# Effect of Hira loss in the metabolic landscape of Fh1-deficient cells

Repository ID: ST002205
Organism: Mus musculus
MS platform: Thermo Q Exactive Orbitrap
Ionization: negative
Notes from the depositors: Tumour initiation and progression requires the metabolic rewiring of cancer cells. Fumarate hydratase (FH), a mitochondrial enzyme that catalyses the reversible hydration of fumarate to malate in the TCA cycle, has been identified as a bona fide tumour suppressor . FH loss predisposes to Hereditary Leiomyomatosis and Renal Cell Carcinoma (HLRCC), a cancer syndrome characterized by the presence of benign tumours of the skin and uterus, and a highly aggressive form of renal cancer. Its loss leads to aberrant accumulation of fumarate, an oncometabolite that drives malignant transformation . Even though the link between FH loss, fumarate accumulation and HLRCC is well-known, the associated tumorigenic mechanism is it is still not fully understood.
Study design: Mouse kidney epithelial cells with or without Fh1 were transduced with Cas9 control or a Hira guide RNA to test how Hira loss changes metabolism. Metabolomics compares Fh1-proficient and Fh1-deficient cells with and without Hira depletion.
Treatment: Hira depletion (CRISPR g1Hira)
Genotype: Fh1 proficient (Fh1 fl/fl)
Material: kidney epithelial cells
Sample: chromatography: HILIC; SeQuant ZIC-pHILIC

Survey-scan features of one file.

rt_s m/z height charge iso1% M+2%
702 194.906 1.1e6 - - -
702 146.046 7.4e5 - - -
702 306.990 4.4e5 - - -
702 252.885 4.0e5 - - -
702 116.929 3.5e5 - - -
702 254.883 3.5e5 - - -
702 384.967 2.4e5 - - -
702 154.948 1.8e5 - - -
702 195.906 1.7e5 - - -
702 270.969 1.6e5 - - -
702 235.954 1.5e5 - - -
702 232.925 1.5e5 - - -
702 329.125 1.4e5 - - -
702 141.075 1.2e5 - - -
702 206.047 1.2e5 - - -
702 154.037 1.2e5 - - -
702 312.973 1.1e5 - - -
702 83.266 1.0e5 - - -
704 246.074 2.9e5 - - -
704 201.966 2.3e5 - - -
704 536.097 1.7e5 - - -
704 272.884 1.5e5 - - -
704 163.025 1.2e5 - - -
704 245.068 1.0e5 - - -
704 461.161 9.0e4 - - -
705 252.925 3.8e5 - - -
705 259.023 2.0e5 - - -
705 198.992 1.6e5 - - -
705 141.003 1.2e5 - - -
705 152.987 1.1e5 - - -
706 136.992 6.8e5 - - -
706 194.936 6.5e5 - - -
706 236.984 2.9e5 - - -
706 125.900 2.3e5 - - -
706 178.885 2.1e5 - - -
706 363.126 1.8e5 - - -
706 182.997 1.4e5 - - -
707 129.092 9.6e5 - - -
707 135.945 2.0e5 - - -
707 502.032 1.0e5 - - -
707 155.072 9.5e4 - - -
708 231.028 4.2e5 - - -
708 329.005 2.2e5 - - -
708 347.040 1.6e5 - - -
708 207.103 1.6e5 - - -
708 296.870 1.4e5 - - -
709 404.054 1.1e6 - - -
709 474.814 3.5e5 - - -
709 125.900 2.6e5 - - -
709 185.155 2.3e5 - - -
709 96.980 1.7e5 - - -
709 416.843 1.6e5 - - -
709 325.875 1.5e5 - - -
709 176.951 1.3e5 - - -
710 194.939 1.2e6 - - -
710 488.878 1.1e6 - - -
710 280.036 1.0e6 - - -
710 221.060 1.0e6 - - -
710 314.906 9.4e5 - - -
710 176.930 5.7e5 - - -
710 586.856 4.4e5 - - -
710 394.847 4.4e5 - - -
710 198.918 3.9e5 - - -
710 194.875 2.4e5 - - -
710 116.080 2.1e5 - - -
710 572.791 1.8e5 - - -
710 684.832 1.7e5 - - -
710 176.874 1.6e5 - - -
710 482.962 1.5e5 - - -
712 216.929 1.0e6 - - -
712 314.881 6.8e5 - - -
712 378.013 4.4e5 - - -
712 175.947 4.3e5 - - -
712 319.037 4.1e5 - - -
712 112.052 2.9e5 - - -
712 73.232 2.7e5 - - -
712 169.850 2.6e5 - - -
712 221.183 2.0e5 - - -
712 171.103 1.8e5 - - -
713 504.013 4.6e5 - - -
713 475.991 3.8e5 - - -
713 432.857 3.0e5 - - -
713 256.911 3.0e5 - - -
713 652.757 2.8e5 - - -
713 256.918 2.3e5 - - -
713 352.891 1.9e5 - - -
713 601.989 1.8e5 - - -
713 496.864 1.6e5 - - -
713 192.067 1.5e5 - - -
714 412.883 7.2e5 - - -
714 96.960 5.7e5 - - -
714 398.887 3.2e5 - - -
714 316.869 3.1e5 - - -
714 505.989 2.3e5 - - -
714 234.914 2.2e5 - - -
714 534.806 1.5e5 - - -
715 610.801 1.0e6 - - -
715 406.035 6.1e5 - - -
715 220.147 5.5e5 - - -
715 255.913 3.9e5 - - -
715 510.860 2.8e5 - - -
715 732.722 2.0e5 - - -
715 573.967 1.9e5 - - -
715 428.028 1.6e5 - - -
715 136.962 1.5e5 - - -
715 405.057 1.5e5 - - -
715 96.982 1.3e5 - - -
716 129.033 7.7e5 - - -
716 128.036 7.6e5 - - -
716 133.052 6.2e5 - - -
716 524.000 4.6e5 - - -
717 133.009 1.0e6 - - -
717 71.014 8.3e5 - - -
717 133.007 4.5e5 - - -
719 75.009 5.0e5 - - -
719 118.952 3.6e5 - - -
719 105.019 3.1e5 - - -
719 322.045 2.8e5 - - -
719 72.993 1.8e5 - - -
719 336.063 1.7e5 - - -
719 139.051 1.6e5 - - -
720 140.036 1.8e5 - - -
720 96.981 1.7e5 - - -
720 136.950 1.6e5 - - -
720 148.044 1.5e5 - - -
721 274.026 9.2e5 1 11 29
721 238.977 5.2e5 - - -
721 116.080 2.2e5 - - -
722 133.055 2.8e5 - - -
722 554.780 1.8e5 - - -
722 140.977 1.4e5 - - -
723 259.023 1.0e6 1 10 -
723 357.000 4.3e5 - - -
723 167.852 2.1e5 - - -
723 122.033 1.2e5 - - -
723 127.052 1.2e5 - - -
723 221.151 1.1e5 - - -
723 85.004 9.0e4 - - -
724 96.961 1.1e6 - - -
725 203.068 5.0e5 - - -
725 125.900 2.0e5 - - -
725 261.039 1.9e5 - - -
725 205.160 1.5e5 - - -
725 152.927 9.1e4 - - -
725 274.142 8.9e4 - - -
727 129.033 8.3e5 - - -
727 121.041 1.8e5 - - -
727 416.843 1.2e5 - - -
727 127.898 1.2e5 - - -
727 732.723 9.2e4 - - -
728 323.029 2.1e5 - - -
729 177.092 1.0e5 - - -
729 227.202 9.9e4 - - -
730 489.995 1.8e5 - - -
730 155.108 1.0e5 - - -
730 155.072 9.9e4 - - -
730 78.956 9.2e4 - - -
731 152.987 9.4e5 - - -
731 130.087 8.2e5 - - -
731 338.989 2.9e5 - - -
731 141.020 2.3e5 - - -
731 214.071 1.0e5 - - -
731 103.040 9.7e4 - - -
731 110.000 9.4e4 - - -
732 241.012 4.4e5 - - -
732 80.965 3.3e5 - - -
732 125.900 1.9e5 - - -
732 172.025 1.7e5 - - -
732 116.035 1.6e5 - - -
732 127.077 1.5e5 - - -
734 189.052 8.8e5 - - -
734 145.062 1.4e5 - - -
734 364.945 1.2e5 - - -
734 88.004 1.1e5 - - -
736 266.968 6.4e5 - - -
736 608.837 1.0e5 - - -
736 137.941 9.3e4 - - -
737 535.039 2.5e5 - - -
737 125.900 2.5e5 - - -
737 198.992 1.6e5 - - -
738 289.034 4.9e5 1 6 -
738 96.976 1.0e5 - - -
738 200.944 9.7e4 - - -
739 135.945 2.5e5 - - -
739 387.011 1.6e5 - - -
741 363.126 1.7e5 - - -
741 111.020 1.5e5 - - -
741 102.020 9.0e4 - - -
742 480.983 1.2e6 1 12 -
742 289.116 2.9e5 - - -
742 149.097 1.3e5 - - -
742 170.083 1.1e5 - - -
742 194.083 9.9e4 - - -
742 761.002 9.8e4 - - -
742 104.035 8.8e4 - - -
742 461.161 8.7e4 - - -
743 282.021 7.7e5 2 18 -
743 663.026 2.5e5 1 18 -
743 141.264 1.9e5 - - -
743 685.008 9.4e4 - - -
